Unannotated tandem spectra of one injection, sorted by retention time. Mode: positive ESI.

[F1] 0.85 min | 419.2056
331.1728:7 375.1798:17 419.2060:999

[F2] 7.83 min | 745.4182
122.0701:13 745.4183:999

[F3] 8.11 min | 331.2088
299.9022:6 331.2091:999

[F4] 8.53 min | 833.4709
122.0711:6 833.4715:999

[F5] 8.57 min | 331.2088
330.1637:17 330.1992:5 330.2429:135 331.2093:999 331.2432:55

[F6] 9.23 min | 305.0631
145.1007:87 147.0798:80 157.1006:71 161.0956:87 171.1156:90 185.0953:77 187.1114:86 189.0901:73 199.1118:133 203.1062:124 213.0905:80 213.1270:129 217.0852:78 217.1222:145 227.1074:132 227.1422:73 231.1008:88 231.1364:132 241.1224:111 241.1577:72 245.1135:159 245.1512:139 259.1312:186 259.1683:88 273.0851:92 287.1286:79 287.1631:109 305.0623:999

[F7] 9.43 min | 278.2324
218.1192:756 233.1322:999 246.1135:550 260.1328:505

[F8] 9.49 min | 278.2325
218.1163:999 233.1325:870 246.1127:821 260.1288:634

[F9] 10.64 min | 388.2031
107.0847:78 119.0848:84 121.1005:95 123.0797:88 133.1003:76 183.1157:90 185.0952:80 189.0910:79 229.1210:97 241.1215:80 243.1357:78 251.1419:78 255.1364:77 269.1154:119 283.1302:105 283.1687:74 297.1461:96 311.1272:126 311.1629:124 325.1777:122 329.1379:87 329.1735:105 343.1535:102 343.1910:108 353.1748:84 371.1484:81 371.1846:106 388.2049:999

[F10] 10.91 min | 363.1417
133.1003:47 137.0948:46 157.0997:47 161.0949:46 175.1103:48 183.1165:56 185.0945:47 187.1103:47 203.1052:47 215.1049:63 229.1217:70 241.1579:46 243.0997:56 243.1364:57 253.1201:54 257.1169:75 257.1531:98 267.1354:46 271.1313:50 271.1691:68 285.1104:61 285.1497:72 299.1618:87 303.1240:53 303.1592:67 317.1734:73 345.1687:65 363.1432:999

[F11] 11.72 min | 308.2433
107.0486:276 108.0519:269 133.0644:636 134.0674:401 161.0234:999 175.1108:309 176.1151:938 179.0341:617 248.1272:234 290.1143:226

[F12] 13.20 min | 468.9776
169.0132:249 174.0675:569 175.0753:168 176.0785:16 186.0159:96 187.0235:15 209.0446:17 233.0448:13 296.0675:13 300.9719:47 324.0630:25 325.0702:16 326.9513:54 327.0498:18 341.0656:20 342.0734:20 468.9779:999

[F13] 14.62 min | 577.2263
69.0694:42 117.0546:150 129.0509:86 147.0432:54 149.0235:199 193.0482:115 207.0655:119 217.0845:88 227.0524:999 231.1362:53 235.0950:55 255.0460:65 255.0847:179 257.0784:207 295.1155:48 305.0993:42 323.1489:137 325.1241:90 351.1795:202 353.1555:42 363.1377:79 391.1712:40 393.1147:159 461.1420:813 462.1432:39 491.1119:78 505.3345:458 577.2184:804

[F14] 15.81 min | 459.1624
62.9611:29 71.9492:29 79.0542:35 81.0695:36 89.0592:105 105.0692:54 107.0849:68 133.0852:49 133.1000:59 135.0803:63 147.0800:32 147.1162:37 149.0226:83 149.0952:53 151.0766:30 163.8916:31 188.2378:36 193.0485:37 208.0180:33 255.1013:32 330.9296:38 367.1533:33 440.1811:33 455.9847:31 459.1589:999

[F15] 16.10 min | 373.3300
268.2633:274 269.2667:475 270.2698:999

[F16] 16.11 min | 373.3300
268.2637:251 269.2668:456 270.2699:999

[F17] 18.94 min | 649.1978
97.0259:28 139.0728:140 155.0679:106 197.1152:25 213.1098:63 230.1133:26 255.1555:42 271.1524:64 329.1943:34 371.2412:66 387.2372:62 429.2818:185 445.2778:34 465.2588:51 485.3094:70 487.3239:999 521.2841:31 557.1967:56 649.1979:125

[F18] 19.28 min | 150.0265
66.0415:8 94.0365:6 112.0469:6 121.0282:16 122.0316:119 150.0269:999

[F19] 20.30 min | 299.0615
66.9385:422 103.0393:457 133.1007:561 153.9340:407 191.8486:409 197.1319:608 211.1471:648 229.1580:427 239.1067:467 239.1422:796 239.1784:828 243.1384:451 253.1557:652 267.1759:451 281.1514:673 281.1881:716 284.1166:999

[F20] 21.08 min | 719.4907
57.0546:26 64.0706:26 86.1066:31 163.1117:29 168.1016:30 212.8229:29 237.8354:30 243.1769:34 402.2042:32 405.7195:29 426.0324:34 445.2113:29 446.4538:29 479.4474:29 481.0241:33 514.2264:32 639.4021:154 692.3463:29 719.4918:999

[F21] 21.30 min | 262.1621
242.0708:9 247.1093:8 262.1622:999

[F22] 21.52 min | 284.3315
54.9055:5 58.9476:5 72.0315:6 77.0441:6 82.9847:6 166.8524:5 172.2189:7 187.9511:6 206.8970:6 259.7818:6 269.1313:7 282.7628:6 284.3308:999

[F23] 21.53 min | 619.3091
64.9632:42 72.9823:39 87.9234:42 122.1104:45 408.8512:48 499.3583:258 512.5999:44 619.3073:999

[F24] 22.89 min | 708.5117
137.0148:21 157.0713:20 227.1999:22 236.1492:92 266.7811:29 327.0779:31 340.6756:22 383.1389:70 439.2043:371 472.3629:40 495.2660:999 551.3287:197

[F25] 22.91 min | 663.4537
327.0770:50 383.1403:260 384.1442:22 439.2030:788 440.2064:82 495.2657:999 496.2693:127 551.3275:59

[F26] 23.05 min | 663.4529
327.0760:52 383.1402:276 439.2030:807 495.2655:999 551.3301:70

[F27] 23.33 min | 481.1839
56.9964:33 62.0499:28 79.0548:35 90.1275:33 107.0634:37 115.9512:28 137.0205:33 187.8489:35 198.9647:999 216.9752:36 224.9437:55 242.9547:284 311.0902:620 316.6980:32 325.0692:693 355.0797:644 360.0602:32 369.0580:210 419.0841:31 481.1845:209

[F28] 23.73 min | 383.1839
52.0512:31 60.9267:39 68.9816:40 87.9010:35 87.9052:33 98.9098:31 108.9736:35 129.0401:34 142.9386:697 151.8185:39 247.2100:34 247.9188:32 383.1839:999

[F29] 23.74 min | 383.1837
56.9303:35 70.0868:33 71.9114:39 95.0831:44 95.1280:38 107.9028:40 120.9607:38 132.1077:36 142.9384:730 144.9265:56 160.0251:36 176.9098:62 248.9570:34 303.3589:36 307.7312:42 383.1835:999

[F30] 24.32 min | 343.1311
67.9915:55 98.0815:50 122.1543:53 265.0402:59 278.7405:61 285.8710:85 327.1830:65 343.1324:999

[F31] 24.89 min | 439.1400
118.9673:161 191.0175:107 191.0358:158 193.0317:590 207.0135:109 207.0468:215 209.0266:376 210.0346:155 219.0473:142 220.0550:101 221.0628:198 233.0621:142 233.0825:124 234.0705:489 235.0784:999 246.0908:136 247.0781:125 248.0862:757 249.0947:191 251.0730:186 262.1021:110 275.1083:143 276.1172:197 313.1464:117 336.1625:565 411.1142:153 416.1199:300 434.1300:695

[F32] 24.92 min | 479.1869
191.0364:567 202.0289:181 203.0367:186 205.0520:311 207.0320:201 217.0514:233 219.0682:135 246.0909:506 247.1000:190 260.1068:938 261.1143:329 273.1133:160 274.1227:999 275.1295:221 282.9928:261 286.9891:276 287.1314:151 288.1385:381 297.0091:270 301.0034:354 311.0263:158 315.0188:140 315.1621:169 316.1688:341 339.0555:137 395.1187:139 451.1672:254 474.1799:239

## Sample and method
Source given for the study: environmental samples
Instrument: Q Exactive
Preparation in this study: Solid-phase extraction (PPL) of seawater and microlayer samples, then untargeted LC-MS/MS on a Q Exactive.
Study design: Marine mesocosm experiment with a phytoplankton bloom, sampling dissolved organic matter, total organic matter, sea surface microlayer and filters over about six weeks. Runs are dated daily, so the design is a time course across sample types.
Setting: seaspray mesocosm
Material: dissolved organic matter
Extract: solid-phase extraction (PPL)
Data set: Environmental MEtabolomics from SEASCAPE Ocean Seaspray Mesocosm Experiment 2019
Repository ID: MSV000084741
